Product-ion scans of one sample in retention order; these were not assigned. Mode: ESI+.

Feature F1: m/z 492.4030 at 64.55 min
strong (>30%): 447.2408 475.4149
medium (5-30%): 158.9344 164.1460 185.2116 237.2524 249.1710 257.2665 289.2160 300.1955 311.3233 337.3383 364.2046 396.3438 403.4420 408.4438 450.3626 457.3544 474.5713
weak (<5%): 165.9142 325.2096 348.6940 456.7064

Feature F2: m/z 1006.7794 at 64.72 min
strong (>30%): 627.6209
medium (5-30%): 341.2606 599.4973

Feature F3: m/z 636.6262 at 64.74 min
strong (>30%): 507.5826 581.3083 619.5385 636.6335
medium (5-30%): 197.2456 214.1683 295.2942 367.4401 416.2915 424.4717 455.5205 506.6734 509.3653 533.6851 564.6271 565.6979 582.3862 618.5844
weak (<5%): 173.1371 215.8699 223.2154 225.2680 284.3514 340.3713 407.3629 425.1287 503.4836 579.3753

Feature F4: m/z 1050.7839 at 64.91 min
strong (>30%): 400.2423 526.4286 725.5640 746.6284 764.5250 1033.0597
medium (5-30%): 347.3165 398.4175 442.4816 446.3198 474.3855 487.3727 499.3016 544.3839 665.6803 687.7941 724.5280 766.5631 791.8950 868.0253 878.6394 909.9763 979.9353 987.9642 1005.0383 1015.3889 1032.2390 1034.7599

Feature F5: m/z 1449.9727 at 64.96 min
strong (>30%): 575.6289 601.8785 839.6090 847.5652 850.7756 852.3887 853.5790 872.5941 873.5693 874.6361 875.6516 876.6533 877.5779 1431.3875 1432.1666
medium (5-30%): 576.6557 599.6323 600.4882 628.8168 686.9468 823.6046 848.4802 849.5748 856.5532 901.6295 1015.7621 1137.7642 1364.3507

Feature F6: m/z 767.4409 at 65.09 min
strong (>30%): 393.3756 750.4429
medium (5-30%): 264.2637 340.0531 375.3988 605.6904 626.4713 748.8149 749.7446
weak (<5%): 587.7133

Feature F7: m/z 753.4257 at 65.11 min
strong (>30%): 361.3171 364.2308 379.3384 392.2538 393.2669 734.6527 735.7924
medium (5-30%): 311.2347 339.9852 362.2625 365.2470 389.2184 390.3441 479.5640 611.5164 612.5168 655.5444 694.5267 707.6370 708.5203 709.5798 710.6295 736.4955
weak (<5%): 690.7231 693.6079

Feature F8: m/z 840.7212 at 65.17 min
strong (>30%): 581.5231 678.6484 777.6219 781.6394 822.6818
medium (5-30%): 206.9241 269.2848 321.2617 395.4420 441.2539 455.4596 585.6901 633.7350 655.6840 656.3934 657.8950 660.7648 665.5673 677.7616 706.4806 753.6980 763.5836 782.7131 793.7911 795.6252 814.1151 821.6312 823.7666

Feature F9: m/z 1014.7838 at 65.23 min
strong (>30%): 630.5559 996.8000
medium (5-30%): 607.5198 635.5220
weak (<5%): 550.5991 631.4293

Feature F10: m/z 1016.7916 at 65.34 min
strong (>30%): 532.5443 533.5472 534.5504 631.5242
medium (5-30%): 282.2786 283.2814 310.3099 311.3133 530.5292 628.5052 630.5193 632.5274
weak (<5%): 91.0541 93.0699 95.0854 386.2767 514.5318 515.5370 516.5410 551.5551 613.5110 614.5182

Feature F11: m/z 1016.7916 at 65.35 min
strong (>30%): 630.5443 631.5548 997.8246
medium (5-30%): 551.5557 628.5530 632.5193 998.8765
weak (<5%): 533.6387 550.6574 979.7919

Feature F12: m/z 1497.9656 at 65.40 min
strong (>30%): 849.4883 871.4401 872.4821 873.4542 875.4937 895.4541 897.4379 899.4790 900.4856 923.4680
medium (5-30%): 575.4586 597.5223 598.5430 599.5486 601.5522 603.5857 621.5541 623.5222 625.5292 626.6200 649.6281 874.5018 877.5232 896.6770 898.4164 901.6031 921.3098 922.4159

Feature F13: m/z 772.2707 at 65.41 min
strong (>30%): 149.0445 184.0726 221.0838 225.0425 239.0942 299.0611
medium (5-30%): 167.0547 281.0504 295.1019 308.2916 355.0692 369.1212
weak (<5%): 164.0092 227.0199 377.9649 596.6248 631.5032 674.5204

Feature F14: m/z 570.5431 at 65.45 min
strong (>30%): 488.4103 554.4310
medium (5-30%): 170.0158 205.9987 461.5528 462.4934 533.6041 534.6182
weak (<5%): 366.3634 443.5280 535.5845 553.4878

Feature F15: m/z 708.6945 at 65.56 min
strong (>30%): 495.2647 551.3275 607.3895
medium (5-30%): 409.3298 663.4520
weak (<5%): 407.3141 411.3463 603.5354

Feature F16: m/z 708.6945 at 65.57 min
strong (>30%): 663.4061 664.5190
medium (5-30%): 409.4185 690.6038 691.6155
weak (<5%): 603.5458 608.4348

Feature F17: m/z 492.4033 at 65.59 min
strong (>30%): 447.4009
medium (5-30%): 282.2636 439.6546 450.4195 474.4762 476.6968
weak (<5%): 264.2267 320.3512 445.4044 451.2751 484.0274

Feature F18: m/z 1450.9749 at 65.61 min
strong (>30%): 580.6295 602.7014 722.3903 782.5383 802.4362 825.3286 829.2699 850.4170 853.6395 875.4817 876.3746 887.2921 995.8357 1166.8207 1340.2825 1347.2764 1388.1643 1406.9349 1410.3055 1414.5852 1416.8387 1433.4601
medium (5-30%): 595.2731 603.8951 854.4316 868.6345 1366.1959 1392.4033

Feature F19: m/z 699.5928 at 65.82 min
strong (>30%): 357.3262 429.3156 681.5629
medium (5-30%): 375.2237 430.3161
weak (<5%): 447.4072 682.4845

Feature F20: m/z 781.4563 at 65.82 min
strong (>30%): 236.1409 601.6011 603.8905 619.7626 763.6886
medium (5-30%): 177.1947 219.1747 396.7141 407.3171 490.2722 529.3798 576.0874 628.0343 655.6621 697.5907 770.1067

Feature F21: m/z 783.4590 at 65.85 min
strong (>30%): 407.4061 408.4775 409.4640 724.5524 766.4888
medium (5-30%): 184.1692 340.0082 341.0992 342.0604 389.4424 390.4723 391.4620 600.7642 603.5283 764.8215 765.7343

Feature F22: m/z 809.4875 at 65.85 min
strong (>30%): 184.0342 647.8523 767.0033
medium (5-30%): 186.1682 264.0923 375.3699 412.3898 484.1977 593.6918 626.4612 711.6388 747.6425 751.8042 776.0308 791.6818 792.7421

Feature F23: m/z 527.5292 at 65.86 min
strong (>30%): 509.4709
medium (5-30%): 221.0773 335.0932 407.3893 455.5276 471.5172 499.2475
weak (<5%): 120.1227 475.4489

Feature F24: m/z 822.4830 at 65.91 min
strong (>30%): 613.5970 642.7076 681.6389 745.3595 790.0883 791.2697 804.9236
medium (5-30%): 401.9843 525.3494 570.2541 677.6915 742.4242 779.9952

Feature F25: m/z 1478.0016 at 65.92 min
strong (>30%): 274.9685 602.5237
medium (5-30%): 256.9577 275.9733 326.6994 601.5134 603.5237 1297.4459 1364.6945
weak (<5%): 246.3004 319.3843 350.6937 448.9901 908.1927 1110.6505 1428.2903

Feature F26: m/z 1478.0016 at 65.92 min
strong (>30%): 602.5444 875.4752 876.5106 877.5431
medium (5-30%): 599.5807 600.7012 601.4861 603.6118 627.6722 849.5524 850.4819 851.5208 873.5804 874.6427 878.4656 879.4558 880.4097 900.4194 901.5028 902.4552 903.5852
weak (<5%): 576.3381 577.6031 604.6519 605.6666 852.5558 858.5621 899.3306

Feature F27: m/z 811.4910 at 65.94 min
strong (>30%): 184.0493 631.6909 649.6923 752.5670
medium (5-30%): 185.1237 538.4657 552.6809 619.6211 626.6840 627.6821 630.7898 633.7416 648.6433 670.7581 713.5846 751.5510 753.6050 767.7017 768.6989 793.0049 793.6787 794.5684
weak (<5%): 264.2896 523.7719 524.6652 537.7009 551.5376 748.7561

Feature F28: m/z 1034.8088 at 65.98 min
strong (>30%): 627.6490
medium (5-30%): 430.3596
weak (<5%): 431.3765 628.5474 974.7297 1004.4620

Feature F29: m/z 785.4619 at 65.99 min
strong (>30%): 352.6550 389.4047 407.4986 409.4445 726.7439 767.6813
medium (5-30%): 184.1194 339.9973 463.5498 479.7252 644.4525 766.4653

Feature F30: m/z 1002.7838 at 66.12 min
strong (>30%): 379.1909 437.7393 451.4586 627.5156 633.7708 703.8373 729.7319 749.5383 763.1604 862.7510 891.4462 906.1243 914.9333 964.1349 969.7218 977.8110 983.9713 984.9720 985.7225 986.7329
medium (5-30%): 370.2663 483.2818 523.4856 702.5044 723.7980 909.1263 918.7097 971.1213

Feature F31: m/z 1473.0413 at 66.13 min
strong (>30%): 274.9688
medium (5-30%): 95.0851 256.9585 278.9388 575.4999 576.5002 600.5040 601.5188 624.5076 1262.6354 1298.3976 1335.9773 1403.3801
weak (<5%): 107.0862 124.8560 245.1202 275.9720 302.8574 311.2543 398.1118 414.2413 474.0201 509.5417 529.1461 924.0766 1305.2051 1364.0491 1387.1835

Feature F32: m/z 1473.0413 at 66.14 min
strong (>30%): 601.5843 849.4891 871.4606 872.5275 873.5503 874.5526 875.4199 876.5741 897.5302 898.5421 900.5677
medium (5-30%): 575.4990 576.5988 598.5737 599.4769 847.5237 850.5474 851.5054 852.5264 853.5105 869.6039 870.5664 879.5446 895.5029 896.6532 899.6479 923.7645 924.5511

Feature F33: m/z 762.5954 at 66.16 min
strong (>30%): 762.6007
medium (5-30%): 184.0580
weak (<5%): 184.9553 353.1545 367.2161 397.0950 509.2938 510.2340 552.3083 553.3858 556.7244 564.6064 576.5871 622.4668 692.7173 707.6909 733.5170 742.3756 745.8462

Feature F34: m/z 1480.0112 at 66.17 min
strong (>30%): 602.5917 875.5170 876.4144 877.5443 878.6865 1461.4458
medium (5-30%): 508.5995 601.6477 603.6755 605.7191 623.4534 775.4664 828.4924 852.6227 855.6405 858.4297 864.0123 873.6274 874.5983 879.5917 880.6031 903.6326 904.6962 905.5593 1037.8312 1124.8899 1443.2511 1462.8191

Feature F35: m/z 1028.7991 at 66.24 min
strong (>30%): 998.9570 1010.9254
medium (5-30%): 229.0466 268.1653 275.0735 395.9274 604.4830 631.6896 632.7573 721.8799 729.9564 741.5883 755.4299 760.5933 762.6843 796.2693 806.9916 831.8721 934.8547 971.1472 971.7898 972.5208 974.5210 997.9492 1005.9192 1009.9866 1012.0150 1013.8201

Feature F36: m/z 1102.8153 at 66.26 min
strong (>30%): 792.5671 1043.1702 1046.7797 1084.7057 1085.4478
medium (5-30%): 319.2527 390.4431 397.2819 403.3490 414.0751 452.1808 468.2032 496.5544 498.3603 514.2107 527.5036 550.3439 778.0320 818.6895 864.5486 919.8159 936.5259 974.9810 1043.9086 1044.9059 1060.3290 1067.0599 1075.0457

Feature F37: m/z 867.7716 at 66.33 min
strong (>30%): 493.5744 685.5016 687.7612 705.7786 782.7922 808.6707 809.6451 849.9403 850.8738
medium (5-30%): 395.3695 435.4127 473.2444 506.6852 550.5293 561.3224 608.6243 612.4625 675.5934 750.2804 752.8329 762.6508 769.7339 770.7581 804.8593 807.9434 820.6418 831.9855 858.3156

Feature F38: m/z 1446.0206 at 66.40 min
strong (>30%): 849.5692 850.3884 871.5905 897.4570 1446.0155
medium (5-30%): 575.5936 576.2006 595.2342 597.4614 623.5028 677.4825 693.6904 799.3987 813.6318 824.3942 827.5933 844.5364 847.4119 851.5409 854.0519 872.4775 876.4476 898.5565 899.3586 1084.6464 1140.0535 1390.2692 1428.2570

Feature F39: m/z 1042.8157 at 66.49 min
strong (>30%): 560.5761 658.5524
medium (5-30%): 310.3100 385.2733 640.5413
weak (<5%): 578.5862

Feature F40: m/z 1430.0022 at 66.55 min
strong (>30%): 1430.0001
medium (5-30%): 464.7274 540.4529 587.5902 615.3113 681.1356 707.2657 733.6009 805.4198 824.2278 827.7825 840.5466 852.6105 854.3147 865.7593 880.6970 903.7585 1224.8046 1268.8333 1276.4258 1315.3131 1331.4429 1352.3455 1381.3638 1385.2256 1396.3008 1411.6724 1413.0668

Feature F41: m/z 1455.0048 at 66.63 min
strong (>30%): 577.4637 605.5760 849.5499 850.4242 851.5515 852.6327 853.6289 879.5961 880.5994 1410.9695 1437.7632
medium (5-30%): 602.8132 604.6357 855.6863 859.6880 860.5991 876.7056 877.5845 878.6725 881.4701 933.4794 955.7249 1036.5479 1108.9603 1151.9746 1184.6671 1344.1945 1438.4237

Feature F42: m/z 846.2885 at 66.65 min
strong (>30%): 149.0446 184.0730 221.0842 225.0427
medium (5-30%): 167.0552 239.0946 281.0510 295.1027 299.0613 355.0693 369.1218
weak (<5%): 185.0771 209.0106

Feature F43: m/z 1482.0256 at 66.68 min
strong (>30%): 603.6573 604.6860 876.6621 877.5742 878.5659 879.5690 880.6179
medium (5-30%): 601.5917 602.5358 605.7754 606.7603 860.2856 875.5775 881.5769 902.7153 1197.2498 1409.4197 1426.5902 1463.0659 1464.0614
weak (<5%): 607.5693 732.8752 861.4745 862.7098 906.5342 1425.3856 1437.4191 1438.9634

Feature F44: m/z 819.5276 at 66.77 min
strong (>30%): 311.1707 339.9030 419.2169 425.3397 451.4756 567.4689 581.7030 635.4144 647.3388 687.6729 713.8524 783.7529 799.6221 801.7406
medium (5-30%): 195.0549 337.3477 366.3199 591.5454

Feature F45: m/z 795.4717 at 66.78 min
strong (>30%): 615.5604
medium (5-30%): 264.3091 265.2900 331.2336 455.6840 529.6616 575.5118 583.6464 633.0544 633.7251 713.7870 764.9707 777.8636
weak (<5%): 239.2852 439.2841 603.9412 618.2681 652.2787 777.2463

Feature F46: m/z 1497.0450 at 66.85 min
strong (>30%): 597.8828 871.6277 872.6085 873.5088 897.5924 899.6958 900.5568 903.7051 923.6183
medium (5-30%): 575.5326 601.6918 623.5786 624.8879 625.6330 853.5690 855.5653 874.5715 875.5219 881.4347 893.6205 894.5851 895.6276 896.6390 898.5266 904.6721 921.6450 1453.1654 1478.5099

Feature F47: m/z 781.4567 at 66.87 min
strong (>30%): 265.2126 354.3399 600.6132 601.6083 619.6919 725.6134 763.7303
medium (5-30%): 257.2425 264.1773 377.1854 397.6964 487.3424 514.5021 589.8002 633.5927 671.8359 711.8268 721.4550 738.7808 757.8101 762.8035 764.6993

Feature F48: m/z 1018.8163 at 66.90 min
strong (>30%): 310.3100 560.5760 658.5523
medium (5-30%): 95.0855 307.2992 361.2730
weak (<5%): 91.0542 93.0698 97.0647 105.0698 109.1010 119.0853 121.1010 203.1790 532.5438 578.5856 630.5208 640.5413

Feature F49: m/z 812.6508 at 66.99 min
strong (>30%): 631.8098 632.6595 650.7228 794.8314
medium (5-30%): 184.0247 207.9356 264.2124 265.3015 357.0494 429.4647 435.1606 528.7189 602.3058 605.5894 620.6332 630.8212 633.6984 634.8496 646.0497 648.7776 649.7559 714.6565 725.6346 751.9658 752.5801 753.6517 769.7102 795.8223

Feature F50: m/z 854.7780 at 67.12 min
strong (>30%): 573.2123 579.6218 668.0310 745.7247 782.9601 828.9767 836.8055
medium (5-30%): 177.1376 260.8534 372.7609 500.3695 715.8484 757.6284 811.5659 837.9209

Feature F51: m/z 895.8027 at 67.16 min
strong (>30%): 567.6073 639.6664 836.6504 837.8735 864.6659 877.6991
medium (5-30%): 277.2744 367.3113 369.2655 468.1906 498.4023 591.2899 600.5198 613.2488 621.7669 629.0646 642.5068 657.3047 695.6765 697.4399 714.0359 715.9823 769.8254 812.0358 814.0374 834.7662 878.5538 890.9067

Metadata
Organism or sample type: Mus musculus
Instrument: LTQ Orbitrap Velos
Sample: treatment: West Nile virus E218A mutant; strain: C57BL/6J; extract: MPLEx chloroform/methanol, lipid phase; time: 1 days; method: LC-MS/MS lipidomics, positive mode, C18 150 mm; material: brain cortex
Study: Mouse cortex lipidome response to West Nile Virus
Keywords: omics, lipidomics, WNV
